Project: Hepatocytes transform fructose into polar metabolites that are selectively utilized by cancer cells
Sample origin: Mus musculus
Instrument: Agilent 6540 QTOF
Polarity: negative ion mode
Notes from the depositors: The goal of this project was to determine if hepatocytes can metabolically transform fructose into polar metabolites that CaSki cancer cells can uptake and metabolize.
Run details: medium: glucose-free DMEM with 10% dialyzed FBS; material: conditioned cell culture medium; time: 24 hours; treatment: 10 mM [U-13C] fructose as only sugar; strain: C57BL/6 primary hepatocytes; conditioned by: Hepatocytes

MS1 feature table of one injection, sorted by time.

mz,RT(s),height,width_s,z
216.039,526,1.3e3,22,-
550.184,526,1.3e3,10,-
131.949,526,8.3e2,14,-
407.099,526,7.9e2,12,-
130.013,526,7.4e2,11,-
178.844,526,6.9e2,7,-
165.058,527,2.3e3,20,-
153.018,527,1.3e3,20,-
360.129,527,1.2e3,11,-
147.049,527,1.2e3,13,-
148.056,527,1.1e3,11,-
247.073,527,1.0e3,16,-
349.164,527,9.7e2,11,-
312.136,527,9.5e2,9,-
404.093,527,7.1e2,6,-
437.800,527,6.9e2,16,-
245.063,528,2.5e3,19,-
121.043,528,1.8e3,16,-
280.068,528,1.5e3,11,-
219.038,528,1.5e3,7,-
152.057,528,1.4e3,17,-
307.124,528,1.4e3,11,-
205.059,528,1.3e3,9,-
244.927,528,9.9e2,17,-
494.973,528,9.5e2,53,-
212.836,528,9.1e2,15,-
381.153,528,8.9e2,9,-
290.997,528,8.6e2,16,-
132.036,528,8.0e2,14,-
594.971,528,7.5e2,26,-
174.000,529,8.8e2,13,-
325.090,529,8.5e2,23,-
325.187,529,7.1e2,18,-
151.001,530,8.8e2,9,-
330.907,531,7.4e2,14,-
339.147,532,2.3e3,12,-
328.911,532,1.3e3,23,-
191.011,532,7.4e2,5,-
438.968,533,7.2e2,22,-
294.184,534,8.9e2,12,-
222.889,534,7.2e2,18,-
426.845,535,8.5e2,8,-
200.943,536,1.7e3,12,-
200.907,536,1.6e3,15,-
192.987,536,1.3e3,11,-
184.968,536,9.5e2,10,-
104.038,536,7.7e2,14,-
260.907,537,2.6e3,30,-
184.934,537,1.2e3,14,-
437.806,537,6.8e2,15,-
320.847,538,1.3e3,32,-
129.019,539,8.7e2,9,-
216.919,539,8.2e2,20,-
260.909,540,2.2e3,29,-
321.111,540,1.7e3,8,-
230.991,540,1.2e3,49,-
127.899,540,7.6e2,52,-
212.916,541,2.3e3,37,-
192.021,541,1.0e3,25,-
101.097,541,7.7e2,17,-
122.971,542,1.1e3,18,-
341.153,542,9.1e2,6,-
171.008,543,1.7e3,13,-
230.988,543,1.2e3,12,-
280.988,543,1.0e3,9,-
117.963,544,1.6e3,102,-
196.940,544,1.6e3,38,-
298.864,544,1.4e3,29,-
256.239,544,9.4e2,17,-
176.050,544,8.0e2,9,-
342.830,544,7.6e2,10,-
101.989,544,7.5e2,10,-
161.955,545,2.0e3,82,-
358.803,545,9.1e2,21,-
336.825,545,8.8e2,17,-
176.847,545,7.2e2,21,-
191.021,546,1.0e3,7,-
294.182,546,8.8e2,14,-
172.965,547,1.3e3,8,-
321.115,547,6.8e2,5,-
236.864,548,1.8e3,30,-
112.990,548,9.1e2,12,-
58.030,548,8.2e2,48,-
150.998,549,1.3e3,14,-
244.929,549,8.0e2,7,-
212.834,549,7.4e2,6,-
276.859,549,7.4e2,32,-
267.016,549,6.9e2,7,-
544.971,549,6.8e2,24,-
169.101,551,9.2e2,64,-
149.058,552,2.2e3,10,-
168.034,552,1.7e3,8,-
186.010,552,8.4e2,9,-
183.015,553,2.3e3,4,-
214.835,553,9.6e2,20,-
175.061,553,9.1e2,9,-
332.142,553,8.5e2,9,-
223.998,553,7.4e2,6,-
128.038,554,1.4e3,24,-
115.006,554,9.5e2,21,-
